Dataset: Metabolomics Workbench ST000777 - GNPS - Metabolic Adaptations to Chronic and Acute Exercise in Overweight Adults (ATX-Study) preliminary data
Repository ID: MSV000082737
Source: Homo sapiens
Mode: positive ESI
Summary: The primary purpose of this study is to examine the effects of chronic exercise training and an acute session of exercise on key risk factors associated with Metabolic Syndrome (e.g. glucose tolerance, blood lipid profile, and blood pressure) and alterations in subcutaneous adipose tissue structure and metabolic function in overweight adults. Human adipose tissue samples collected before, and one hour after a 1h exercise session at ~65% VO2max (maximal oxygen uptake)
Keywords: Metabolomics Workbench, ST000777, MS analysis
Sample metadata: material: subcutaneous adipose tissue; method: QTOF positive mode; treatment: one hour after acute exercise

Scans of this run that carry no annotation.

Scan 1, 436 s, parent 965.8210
353.0147   1.0
502.4609   9.0
574.5201   1.3
574.5422   2.6
575.5501   100.0
931.5681   18.1
948.5955   1.7

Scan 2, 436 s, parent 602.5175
88.1142   78.6
417.2572   21.0
427.3127   21.2
463.4377   11.1
602.5199   100.0

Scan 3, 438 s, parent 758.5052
161.9629   0.7
179.9805   3.3
184.0728   19.1
281.0518   2.4
445.1963   0.6
445.2091   2.5
463.2160   0.9
488.2355   0.9
617.4756   1.4
617.5349   1.8
715.4429   2.3
715.4694   8.3
758.5067   100.0

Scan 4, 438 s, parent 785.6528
146.9816   11.6
184.0730   96.6
580.5391   25.9
601.5179   9.1
602.5190   50.5
725.5099   9.2
726.5119   100.0

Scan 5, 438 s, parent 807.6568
579.5338   100.0
580.5366   2.0
624.5675   14.0
720.5515   65.9
748.5599   21.8
762.5499   1.1
762.6013   3.2

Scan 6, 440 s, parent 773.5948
124.9991   2.6
146.9830   4.0
184.0718   47.6
185.0743   6.0
186.0787   1.0
492.3552   2.5
579.5288   4.8
580.5342   1.1
601.5187   7.0
725.4973   9.0
725.5180   9.8
730.4413   2.1
755.6347   1.3
762.5928   100.0
763.5775   3.4
763.6005   8.3
763.6245   1.4

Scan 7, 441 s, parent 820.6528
184.0732   14.0
760.5104   1.0
762.5997   100.0
820.6520   23.0

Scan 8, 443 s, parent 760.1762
124.9963   2.1
184.0732   100.0
185.0784   2.4
603.8904   6.4

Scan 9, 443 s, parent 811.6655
146.9811   0.6
184.0729   23.0
606.5495   1.6
627.5299   0.8
628.5320   4.2
751.5251   0.9
752.5304   6.9
793.6591   1.1
811.6633   100.0

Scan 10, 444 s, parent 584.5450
285.2421   24.4
311.2583   28.9
313.2740   36.9
339.2892   27.1
549.4873   100.0
567.4977   9.6

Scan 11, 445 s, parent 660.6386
187.1479   0.5
191.1505   0.5
269.1905   0.9
308.2932   18.1
311.2519   0.8
313.2672   0.7
314.2750   3.7
315.2805   2.8
335.2576   1.0
336.3252   3.4
337.2803   5.6
339.3051   0.7
353.3516   6.9
363.2864   5.5
365.3080   0.8
551.4841   0.9
625.5114   4.9
625.5366   3.8
643.4924   0.7
643.5173   5.3
643.5352   4.1
660.6399   100.0

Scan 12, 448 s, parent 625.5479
59.0621   21.0
88.1120   1.2
235.1818   1.6
245.2298   0.8
327.2479   1.8
328.2566   5.0
385.1870   1.0
407.2988   1.0
407.3176   2.0
408.3201   5.6
410.3383   6.7
413.2739   4.6
437.3590   1.6
438.3621   4.2
438.3825   1.6
464.3849   6.5
468.3611   1.6
492.4066   1.1
520.4449   2.3
534.5306   2.3
538.3005   1.2
607.3887   1.2
625.5428   100.0

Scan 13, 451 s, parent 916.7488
309.2779   16.9
590.5853   0.6
784.5771   1.2
863.5575   0.8
881.6732   0.5
916.7423   100.0

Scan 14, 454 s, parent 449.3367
59.0623   35.7
449.3398   100.0

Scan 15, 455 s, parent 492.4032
100.1139   7.0
102.1289   100.0
149.0244   1.4
307.1085   11.2
363.1717   20.5
419.2298   2.4
419.2493   8.9
475.2780   2.5
475.2982   12.7
492.4056   61.3

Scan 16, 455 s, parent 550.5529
88.1166   9.2
204.9833   10.5
207.0344   14.1
221.0881   3.6
266.2791   23.5
284.3042   12.4
489.2642   21.7
532.5405   22.7
532.5659   11.3
550.5480   100.0

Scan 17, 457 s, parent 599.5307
59.0659   0.9
299.2661   4.2
300.2533   2.1
300.2716   1.0
339.2941   3.3
340.2945   4.5
564.5054   26.6
599.5222   100.0

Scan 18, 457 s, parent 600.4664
177.1152   3.4
383.3191   11.5
415.2478   3.0
415.2618   9.0
439.3940   6.1
565.5124   14.0
600.4642   100.0

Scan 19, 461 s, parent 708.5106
439.2087   12.0
495.2571   19.2
551.3240   13.5
607.4023   19.5
663.4129   3.7
663.4542   92.3
691.4908   15.1
708.5137   100.0

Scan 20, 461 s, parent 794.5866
132.1389   100.0
184.0695   35.4
699.2750   70.4
735.5205   82.6
758.5074   41.9

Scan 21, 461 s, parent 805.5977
142.1316   4.1
143.1155   18.6
143.1536   79.9
237.0791   13.3
385.2715   13.5
413.2492   8.8
413.2657   27.5
414.2688   89.8
414.2966   3.5
415.2725   59.7
641.4897   4.4
641.5048   13.1
743.4551   18.8
745.5278   9.4
745.5509   4.7
769.4952   23.9
769.5312   66.9
805.6058   100.0

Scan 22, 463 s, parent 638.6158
59.0677   2.2
96.0885   1.6
189.1663   1.1
263.2408   2.3
264.2353   2.0
283.2542   2.0
283.2628   1.9
311.2817   1.4
311.2963   1.9
337.2725   7.3
338.2628   1.7
338.2779   9.1
338.2936   1.5
339.2834   20.0
340.2961   17.0
341.2924   7.6
409.3311   1.2
421.3247   4.1
547.5056   1.9
578.4362   1.9
601.5164   2.2
601.5295   2.0
602.5303   1.5
603.5289   100.0
621.5369   15.2
638.6063   56.2

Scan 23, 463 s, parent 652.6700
88.1132   16.1
282.2720   0.9
310.3077   0.9
535.5259   3.0
553.5327   3.0
565.5645   6.1
565.5920   1.2
635.4678   1.3
652.6697   100.0

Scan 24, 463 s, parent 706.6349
88.0795   6.9
88.1141   51.4
184.0671   3.3
184.0809   10.0
413.2664   34.9
565.5526   23.3
689.4352   12.9
706.6429   100.0

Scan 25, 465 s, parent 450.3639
59.0643   100.0
88.1128   23.3
351.3431   11.6
391.2926   12.3

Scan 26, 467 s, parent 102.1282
58.0675   1.6
58.0718   0.8
60.0473   30.0
60.0841   28.1
72.0818   0.5
74.1022   0.6
102.1295   100.0

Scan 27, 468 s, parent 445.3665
57.0717   5.1
185.1136   18.4
234.1909   41.4
315.1786   36.0
316.1902   60.2
428.3086   70.0
428.3335   14.0
445.3642   100.0

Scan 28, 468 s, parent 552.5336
264.2703   77.2
282.2832   12.4
462.2873   1.2
534.5311   52.0
552.5278   100.0

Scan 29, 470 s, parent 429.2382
193.1238   21.5
410.8978   7.8
429.2364   100.0

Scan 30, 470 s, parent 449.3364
59.0635   39.4
449.3394   100.0

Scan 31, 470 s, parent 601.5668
59.0643   0.6
89.0611   1.0
123.1152   0.6
123.1236   0.5
178.1214   0.6
355.2782   0.6
355.2957   1.0
356.2834   1.0
383.3136   3.3
384.3256   2.2
412.3352   0.7
415.2487   2.2
416.2658   2.9
462.4292   2.1
496.4556   3.3
528.4793   12.7
601.5616   100.0

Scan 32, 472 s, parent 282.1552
87.0489   9.5
101.9608   6.8
162.0105   12.9
180.9727   4.6
181.0629   9.1
219.1165   52.6
222.0620   10.1
223.1012   15.2
265.0968   5.5
282.1573   100.0

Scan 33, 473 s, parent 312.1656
73.0310   14.4
88.1122   1.6
89.0597   4.8
133.0853   11.7
151.0959   4.2
183.0992   33.2
239.1467   24.8
239.1576   5.2
267.1426   19.3
295.2198   11.6
312.1627   100.0

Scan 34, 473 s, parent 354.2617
57.0748   1.0
88.1072   3.6
88.1154   25.3
89.0587   4.8
117.0189   8.3
143.1091   6.1
205.0669   19.2
207.1026   5.5
207.1112   1.8
253.1514   2.0
319.2319   9.1
337.2296   4.7
354.2606   100.0

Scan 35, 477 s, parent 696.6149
88.1123   5.2
100.1129   4.0
101.1185   1.8
102.1305   12.7
295.1977   2.3
311.2983   10.3
321.2088   11.8
339.2881   3.6
408.2675   2.6
577.5252   2.4
579.5228   4.6
579.5527   1.6
581.5386   100.0
581.5815   2.4
633.4536   3.3
633.4845   3.3
636.4813   1.7

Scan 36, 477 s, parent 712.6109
439.3436   100.0
467.3691   77.7
495.4032   46.3
523.4680   61.8
537.4947   21.9
652.4381   14.5
676.4491   4.9

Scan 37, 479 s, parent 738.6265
109.1009   1.2
123.1150   1.1
155.1035   2.0
247.2499   0.7
339.2973   0.6
439.3405   16.3
465.3550   33.7
467.3704   18.3
493.3875   16.1
549.4854   25.7
579.5432   0.5
580.5485   2.9
721.6066   1.4
738.6187   100.0

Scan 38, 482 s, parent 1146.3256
207.0391   0.5
221.0860   0.9
221.1003   0.7
267.0002   3.9
281.0493   3.9
295.0961   1.4
341.0179   6.1
355.0707   15.9
369.1185   0.5
371.1036   11.7
429.0876   9.9
445.1192   9.4
503.0898   1.1
503.1144   3.0
519.1350   2.7
577.1190   1.8
593.1408   0.7
651.1261   2.1
873.1992   1.4
1086.4733   1.2
1095.2675   0.9
1111.2793   19.3
1115.3013   1.2
1146.3191   100.0

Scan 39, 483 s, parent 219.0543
98.9759   100.0
158.9936   6.1
158.9990   13.8
159.0306   23.9
159.0376   3.1

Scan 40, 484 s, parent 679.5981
59.0639   11.3
88.1110   1.5
102.1289   3.8
380.2830   1.4
381.3062   2.1
382.2893   2.8
382.3152   3.9
408.3134   2.9
413.2737   2.9
463.3612   3.1
464.3690   2.7
464.3847   0.8
489.3948   1.6
490.3789   1.6
490.4030   3.2
491.4056   4.4
492.4065   6.3
492.4211   3.2
518.4282   4.9
574.5047   1.7
580.5847   0.9
679.5906   100.0
